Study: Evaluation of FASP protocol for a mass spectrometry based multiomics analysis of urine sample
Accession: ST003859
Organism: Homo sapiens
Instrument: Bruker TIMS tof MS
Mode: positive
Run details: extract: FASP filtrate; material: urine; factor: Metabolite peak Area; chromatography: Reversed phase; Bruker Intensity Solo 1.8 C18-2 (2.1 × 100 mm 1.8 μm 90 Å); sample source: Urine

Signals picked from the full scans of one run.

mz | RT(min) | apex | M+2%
270.130 | 5.91 | 4.4e3 | -
75.022 | 5.91 | 2.0e3 | -
451.213 | 5.91 | 2.0e3 | -
283.072 | 5.91 | 1.8e3 | -
142.063 | 5.92 | 8.7e3 | -
159.089 | 5.92 | 7.2e3 | -
409.182 | 5.92 | 6.3e3 | -
643.252 | 5.92 | 4.9e3 | -
74.014 | 5.92 | 2.6e3 | -
199.141 | 5.92 | 2.3e3 | -
65.038 | 5.93 | 9.2e3 | -
61.007 | 5.93 | 8.8e3 | -
443.159 | 5.93 | 6.1e3 | -
62.014 | 5.93 | 6.0e3 | -
132.079 | 5.93 | 5.7e3 | -
275.107 | 5.93 | 5.4e3 | -
549.201 | 5.93 | 4.8e3 | -
607.205 | 5.93 | 4.3e3 | -
53.001 | 5.93 | 3.3e3 | -
621.184 | 5.93 | 2.8e3 | -
117.068 | 5.93 | 2.8e3 | -
616.234 | 5.93 | 2.8e3 | -
50.015 | 5.93 | 2.7e3 | -
130.063 | 5.93 | 2.3e3 | -
160.074 | 5.93 | 2.1e3 | -
116.049 | 5.93 | 1.8e3 | -
39.022 | 5.93 | 1.8e3 | -
485.196 | 5.94 | 3.7e3 | -
90.044 | 5.94 | 3.4e3 | -
253.125 | 5.94 | 3.0e3 | -
261.087 | 5.94 | 2.8e3 | -
51.022 | 5.94 | 2.4e3 | -
306.136 | 5.94 | 2.1e3 | -
85.027 | 5.95 | 7.2e3 | -
311.120 | 5.95 | 2.8e3 | -
346.218 | 5.95 | 2.3e3 | -
254.110 | 5.95 | 2.1e3 | -
344.123 | 5.95 | 1.8e3 | -
280.081 | 5.95 | 1.7e3 | -
258.109 | 5.96 | 6.6e3 | -
213.120 | 5.96 | 4.7e3 | -
287.156 | 5.96 | 2.4e3 | -
151.073 | 5.96 | 2.2e3 | -
83.048 | 5.96 | 2.0e3 | -
60.080 | 5.97 | 3.8e3 | -
285.141 | 5.97 | 3.7e3 | -
373.107 | 5.97 | 3.7e3 | -
275.120 | 5.97 | 2.0e3 | -
267.130 | 5.98 | 7.6e3 | -
130.048 | 5.98 | 7.0e3 | -
321.176 | 5.98 | 3.6e3 | -
417.097 | 5.98 | 3.4e3 | -
364.038 | 5.98 | 2.2e3 | -
241.067 | 5.98 | 2.1e3 | -
55.028 | 5.98 | 2.0e3 | -
187.069 | 5.98 | 1.9e3 | -
430.153 | 5.98 | 1.9e3 | 32
201.030 | 5.99 | 9.0e3 | -
318.162 | 5.99 | 5.2e3 | -
264.083 | 5.99 | 4.6e3 | -
333.070 | 5.99 | 3.6e3 | -
263.098 | 5.99 | 3.1e3 | -
303.091 | 5.99 | 3.1e3 | -
342.234 | 5.99 | 2.4e3 | -
243.130 | 5.99 | 2.3e3 | -
428.113 | 5.99 | 2.0e3 | -
94.027 | 5.99 | 1.9e3 | -
379.132 | 5.99 | 1.9e3 | -
554.190 | 5.99 | 1.8e3 | -
42.033 | 5.99 | 1.7e3 | -
69.044 | 5.99 | 1.7e3 | -
506.145 | 6.00 | 5.0e3 | -
154.048 | 6.00 | 4.0e3 | -
551.227 | 6.00 | 2.7e3 | -
343.109 | 6.00 | 2.7e3 | -
673.139 | 6.00 | 2.6e3 | -
193.069 | 6.00 | 2.1e3 | -
92.048 | 6.00 | 1.9e3 | -
395.150 | 6.00 | 1.9e3 | -
458.182 | 6.00 | 1.7e3 | -
301.135 | 6.01 | 9.2e3 | -
283.124 | 6.01 | 3.6e3 | -
520.149 | 6.01 | 2.9e3 | -
453.181 | 6.01 | 2.6e3 | -
269.146 | 6.01 | 2.3e3 | -
308.072 | 6.01 | 2.1e3 | -
511.172 | 6.01 | 1.9e3 | -
332.177 | 6.02 | 8.5e3 | -
338.130 | 6.02 | 4.9e3 | -
507.679 | 6.02 | 4.6e3 | -
300.151 | 6.02 | 4.6e3 | -
215.100 | 6.02 | 4.4e3 | -
328.172 | 6.02 | 2.2e3 | -
151.084 | 6.02 | 1.8e3 | -
289.085 | 6.03 | 7.4e3 | -
353.165 | 6.03 | 4.9e3 | -
376.119 | 6.03 | 3.5e3 | -
227.135 | 6.03 | 2.6e3 | -
245.079 | 6.03 | 2.2e3 | -
381.074 | 6.03 | 2.2e3 | -
